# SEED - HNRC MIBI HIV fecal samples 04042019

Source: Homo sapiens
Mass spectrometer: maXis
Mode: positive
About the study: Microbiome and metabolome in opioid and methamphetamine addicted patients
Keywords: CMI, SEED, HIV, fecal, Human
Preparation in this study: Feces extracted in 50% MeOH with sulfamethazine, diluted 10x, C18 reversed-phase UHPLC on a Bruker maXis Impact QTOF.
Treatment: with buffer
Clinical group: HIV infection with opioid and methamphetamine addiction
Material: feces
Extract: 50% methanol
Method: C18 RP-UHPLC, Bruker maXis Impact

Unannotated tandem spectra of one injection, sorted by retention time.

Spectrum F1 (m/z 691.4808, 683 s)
"691.482","999"
"688.562","395"
"689.569","111"
"625.395","90"
"687.548","59"
"669.428","38"
"581.365","36"
"277.214","35"

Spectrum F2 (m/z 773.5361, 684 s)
"773.536","999"
"703.532","238"
"704.530","80"
"771.606","58"
"771.527","52"
"713.451","46"
"729.551","46"
"757.485","44"
"705.534","43"
"639.541","43"

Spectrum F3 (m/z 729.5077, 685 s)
"729.509","999"
"727.007","150"
"726.499","145"
"727.506","114"
"187.039","59"
"277.217","46"
"685.445","44"
"727.590","41"
"669.428","37"
"713.445","34"

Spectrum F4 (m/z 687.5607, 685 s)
"687.560","999"
"405.265","66"
"685.444","30"
"684.622","29"
"685.400","21"
"406.272","17"
"685.553","10"
"416.314","9"
"91.058","8"
"685.979","7"

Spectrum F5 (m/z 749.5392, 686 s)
"703.531","999"
"704.533","454"
"419.256","146"
"705.539","111"
"669.425","67"
"745.842","44"
"233.193","38"
"472.325","34"
"277.218","29"
"670.427","25"

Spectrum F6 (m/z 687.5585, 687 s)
"687.560","999"
"405.262","63"
"685.984","43"
"685.474","33"
"685.392","24"
"406.266","23"
"685.565","19"
"684.636","18"
"684.472","9"
"684.577","8"

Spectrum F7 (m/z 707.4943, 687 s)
"707.493","999"
"704.490","194"
"704.536","150"
"705.530","122"
"704.997","117"
"277.219","65"
"703.539","43"
"625.397","38"
"187.041","38"
"177.116","37"

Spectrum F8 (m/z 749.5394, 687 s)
"703.531","999"
"704.536","528"
"419.257","129"
"705.539","95"
"420.259","52"
"277.218","37"
"747.582","29"
"669.434","29"
"472.326","25"
"691.573","24"

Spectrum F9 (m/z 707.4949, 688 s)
"707.495","999"
"704.535","235"
"704.997","134"
"705.493","68"
"705.543","63"
"420.265","62"
"625.395","59"
"187.037","40"
"419.262","38"
"537.347","34"

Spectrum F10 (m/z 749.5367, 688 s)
"703.530","999"
"704.533","373"
"419.258","119"
"705.539","103"
"420.263","39"
"746.602","30"
"329.249","29"
"472.327","29"
"277.216","22"
"670.426","22"

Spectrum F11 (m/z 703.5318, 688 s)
"703.531","999"
"419.260","280"
"355.073","108"
"625.397","107"
"451.243","94"
"420.263","85"
"277.220","61"
"701.543","59"
"669.447","53"
"581.374","48"

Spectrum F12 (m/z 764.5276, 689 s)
"703.532","999"
"764.529","981"
"704.531","448"
"681.549","164"
"419.255","151"
"762.528","83"
"705.552","79"
"682.548","73"
"761.495","65"
"763.024","56"

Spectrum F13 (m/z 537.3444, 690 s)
"537.344","999"
"282.282","136"
"281.297","39"
"299.306","39"
"283.285","26"
"425.225","8"
"300.315","7"
"535.332","7"
"310.310","5"
"535.273","5"

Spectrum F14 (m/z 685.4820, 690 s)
"685.480","999"
"682.621","374"
"683.627","259"
"682.981","122"
"682.476","100"
"682.550","92"
"683.486","88"
"617.519","62"
"683.550","48"
"255.220","45"

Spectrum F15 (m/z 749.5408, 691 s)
"703.532","999"
"704.534","443"
"419.257","149"
"705.536","114"
"691.571","52"
"692.571","44"
"617.519","40"
"420.261","37"
"706.547","31"
"747.507","29"

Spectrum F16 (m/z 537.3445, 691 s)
"537.344","999"
"282.281","103"
"283.285","27"
"281.298","21"
"299.309","18"
"535.338","7"
"425.219","7"
"186.090","6"
"171.064","6"
"300.317","5"

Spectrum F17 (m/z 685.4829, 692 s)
"685.481","999"
"682.617","656"
"617.516","398"
"683.627","345"
"618.525","192"
"682.543","95"
"625.390","88"
"255.214","84"
"683.563","84"
"405.269","70"

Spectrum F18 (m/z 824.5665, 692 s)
"824.569","999"
"277.219","32"
"757.485","25"
"822.590","20"
"758.482","19"
"714.455","18"
"669.434","17"
"822.088","17"
"121.065","16"
"801.515","15"

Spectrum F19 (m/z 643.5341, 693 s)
"643.534","999"
"361.236","131"
"641.373","38"
"362.240","22"
"357.279","21"
"358.282","15"
"119.086","13"
"640.551","12"
"641.503","12"
"360.329","12"

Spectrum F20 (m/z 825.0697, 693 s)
"825.071","999"
"277.217","37"
"757.483","33"
"822.593","22"
"669.424","21"
"822.093","19"
"625.402","16"
"713.440","16"
"801.506","14"
"233.187","14"

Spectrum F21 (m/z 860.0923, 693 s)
"860.090","999"
"824.564","72"
"825.074","50"
"801.505","35"
"857.586","30"
"857.665","27"
"233.193","25"
"165.094","24"
"857.256","22"
"825.577","21"

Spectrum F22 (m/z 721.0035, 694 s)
"721.004","999"
"581.369","92"
"718.477","59"
"643.529","56"
"717.543","51"
"718.225","47"

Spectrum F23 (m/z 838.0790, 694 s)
"838.079","999"
"703.530","43"
"757.478","35"
"802.514","31"
"669.416","30"
"758.487","28"
"407.204","25"
"704.523","23"
"835.608","22"
"233.192","21"

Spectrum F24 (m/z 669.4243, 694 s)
"669.423","999"
"666.559","28"
"135.118","12"
"667.558","11"
"665.561","8"
"607.432","5"

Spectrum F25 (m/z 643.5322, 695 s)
"643.531","999"
"361.241","108"
"641.368","88"
"357.280","63"
"362.241","53"
"641.445","48"
"640.567","37"
"641.954","32"
"123.118","25"
"381.328","22"

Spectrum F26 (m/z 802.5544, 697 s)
"802.553","999"
"277.222","29"
"757.474","27"
"625.395","23"
"451.234","20"
"800.079","20"
"713.451","17"
"419.254","17"
"670.425","15"
"714.456","13"

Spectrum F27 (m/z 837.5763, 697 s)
"837.577","999"
"757.482","83"
"834.560","42"
"722.635","32"
"669.425","28"
"803.056","28"
"277.215","27"
"581.386","27"
"758.469","26"
"835.595","23"

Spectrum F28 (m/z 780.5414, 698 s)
"780.541","999"
"713.451","37"
"669.419","29"
"277.221","21"
"778.057","21"
"625.390","19"
"714.453","18"
"779.016","16"
"626.399","16"
"407.203","15"

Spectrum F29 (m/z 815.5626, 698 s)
"815.562","999"
"233.191","34"
"713.450","30"
"813.583","29"
"277.223","26"
"757.478","26"
"669.431","23"
"801.497","21"
"780.541","19"
"407.205","19"

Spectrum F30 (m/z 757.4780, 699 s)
"757.478","999"
"755.596","29"
"693.541","27"
"755.551","24"
"617.519","22"
"233.193","21"
"525.355","17"
"147.080","15"
"681.561","15"

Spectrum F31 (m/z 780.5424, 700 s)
"780.541","999"
"713.445","41"
"451.234","22"
"714.458","21"
"757.465","18"
"625.394","17"
"233.192","17"
"581.368","15"
"407.201","14"
"778.066","14"

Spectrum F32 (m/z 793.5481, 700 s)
"793.550","999"
"713.450","52"
"669.424","34"
"625.398","28"
"757.480","27"
"277.215","21"
"791.555","19"
"670.420","17"
"451.239","16"
"233.190","16"

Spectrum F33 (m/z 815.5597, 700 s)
"815.564","999"
"757.477","37"
"233.195","28"
"277.219","25"
"812.569","23"
"813.574","21"
"714.441","20"
"780.545","17"
"451.234","15"
"764.531","14"

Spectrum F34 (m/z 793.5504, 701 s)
"793.550","999"
"713.449","39"
"757.483","28"
"669.426","27"
"233.194","21"
"714.456","21"
"277.217","21"
"407.206","19"
"791.063","17"
"625.391","16"

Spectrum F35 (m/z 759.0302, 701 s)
"759.030","999"
"757.476","614"
"669.421","43"
"713.445","32"
"625.400","31"
"451.234","29"
"233.196","29"
"277.218","22"
"670.434","19"
"626.399","17"

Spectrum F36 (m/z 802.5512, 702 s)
"802.546","999"
"745.617","178"
"463.360","105"
"771.532","97"
"759.035","75"
"746.616","73"
"667.535","69"
"758.544","58"
"799.554","54"
"800.563","53"

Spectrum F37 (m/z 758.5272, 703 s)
"758.526","999"
"713.448","35"
"625.399","21"
"669.424","21"
"277.220","19"
"756.045","17"
"581.371","15"
"714.460","15"
"495.261","13"
"756.551","12"

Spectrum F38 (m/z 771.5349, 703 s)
"771.536","999"
"713.447","32"
"669.433","28"
"625.396","26"
"277.218","24"
"581.371","21"
"233.193","19"
"165.092","13"
"670.435","11"
"626.400","11"

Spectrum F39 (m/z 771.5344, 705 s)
"771.535","999"
"669.427","38"
"581.367","29"
"625.400","29"
"713.457","28"
"757.479","23"
"277.219","23"
"233.192","20"
"769.557","20"
"769.055","19"

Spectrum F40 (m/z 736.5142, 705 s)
"736.513","999"
"669.420","48"
"625.390","32"
"277.217","29"
"581.367","25"
"675.570","20"
"733.577","17"
"670.419","17"
"713.446","15"
"495.268","12"

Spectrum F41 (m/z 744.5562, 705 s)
"744.555","999"
"460.281","134"
"317.211","56"
"461.287","52"
"581.368","23"
"669.438","22"
"277.220","21"
"669.412","18"
"742.513","15"
"233.190","15"

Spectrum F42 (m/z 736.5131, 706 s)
"736.514","999"
"669.426","40"
"277.218","29"
"625.399","28"
"713.450","21"
"734.536","19"
"670.424","18"
"407.214","17"
"581.369","17"
"733.566","16"

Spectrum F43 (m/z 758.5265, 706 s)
"758.524","999"
"277.218","35"
"669.423","34"
"755.601","33"
"756.617","32"
"407.205","27"
"233.189","19"
"451.230","18"
"756.534","16"

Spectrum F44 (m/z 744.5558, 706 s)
"744.555","999"
"460.282","184"
"625.404","67"
"461.286","59"
"669.422","47"
"713.450","41"
"233.190","37"
"317.208","36"
"581.375","33"
"626.402","22"

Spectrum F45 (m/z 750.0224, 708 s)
"750.022","999"
"625.397","43"
"669.422","41"
"581.368","39"
"670.431","30"
"746.564","26"
"133.087","25"
"713.446","24"
"537.344","19"
"233.192","19"

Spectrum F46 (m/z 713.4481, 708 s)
"713.449","999"
"625.396","50"
"581.367","34"
"537.337","21"
"643.521","20"
"669.421","19"
"711.597","16"
"626.393","15"
"711.179","12"
"495.245","12"

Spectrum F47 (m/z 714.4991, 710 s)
"714.498","999"
"581.367","46"
"625.394","34"
"669.424","34"
"233.190","21"
"277.217","14"
"537.343","14"
"493.318","11"
"407.202","10"
"643.537","10"

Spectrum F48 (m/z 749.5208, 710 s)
"749.522","999"
"669.422","35"
"714.501","30"
"233.194","24"
"747.593","22"
"746.574","22"
"537.344","20"
"713.446","19"
"691.565","16"
"165.091","16"

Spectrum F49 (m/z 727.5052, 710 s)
"727.508","999"
"625.393","58"
"254.211","33"
"581.373","33"
"669.422","29"
"685.440","27"
"537.343","24"
"725.495","23"
"626.398","18"
"725.604","18"

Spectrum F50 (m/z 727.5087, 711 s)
"727.508","999"
"581.372","43"
"254.213","42"
"625.388","41"
"669.426","37"
"670.421","22"
"686.434","16"
"685.452","14"
"451.234","14"
"725.564","13"

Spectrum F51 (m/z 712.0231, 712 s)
"625.398","999"
"233.189","958"
"669.418","935"
"581.368","929"
"710.485","754"
"710.237","678"
"277.218","666"
"451.236","654"
"278.219","619"
"121.068","614"

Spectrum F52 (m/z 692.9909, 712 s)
"692.987","999"
"463.357","363"
"464.364","77"
"625.396","61"
"691.482","59"
"690.572","48"
"581.366","44"
"626.399","35"
"465.361","25"

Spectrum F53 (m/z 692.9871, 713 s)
"692.988","999"
"463.357","198"
"464.361","66"
"625.401","51"
"581.367","43"
"537.340","37"
"626.397","25"
"582.375","21"
"689.555","14"
"407.215","14"

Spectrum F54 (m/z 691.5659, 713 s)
"691.567","999"
"463.357","622"
"625.396","279"
"464.362","225"
"581.373","180"
"537.342","113"
"233.191","91"
"669.427","81"
"582.377","76"
"689.551","65"

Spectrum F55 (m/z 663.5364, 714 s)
"663.537","999"
"463.359","514"
"464.364","190"
"465.373","65"
"264.270","59"
"277.214","46"
"178.116","43"
"581.374","38"
"403.265","35"

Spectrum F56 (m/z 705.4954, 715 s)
"705.496","999"
"581.368","54"
"625.401","40"
"659.508","33"
"626.384","33"
"537.354","33"
"301.212","30"
"277.216","29"
"669.426","24"
"165.091","23"

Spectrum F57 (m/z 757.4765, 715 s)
"757.475","999"
"299.062","43"
"686.525","35"
"221.083","33"
"149.047","31"
"429.093","27"
"341.018","26"
"147.066","22"
"688.633","21"
"693.565","19"

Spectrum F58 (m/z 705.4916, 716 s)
"705.491","999"
"403.261","32"
"277.214","31"
"537.341","31"
"301.215","30"
"538.342","23"
"669.417","22"
"581.372","22"
"233.190","21"
"659.496","20"

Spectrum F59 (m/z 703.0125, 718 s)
"659.507","999"
"581.365","994"
"403.262","887"
"669.422","861"
"493.318","759"
"538.352","668"
"700.500","627"
"699.485","560"
"301.216","556"
"701.490","556"

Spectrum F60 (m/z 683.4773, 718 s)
"683.479","999"
"327.225","138"
"537.345","80"
"255.209","66"
"581.364","58"
"403.258","56"
"680.624","44"
"493.319","42"
"681.602","40"
"625.397","36"

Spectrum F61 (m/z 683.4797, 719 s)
"683.479","999"
"537.344","58"
"327.228","55"
"403.257","39"
"625.387","35"
"680.605","31"
"627.919","26"
"681.461","25"
"681.658","25"
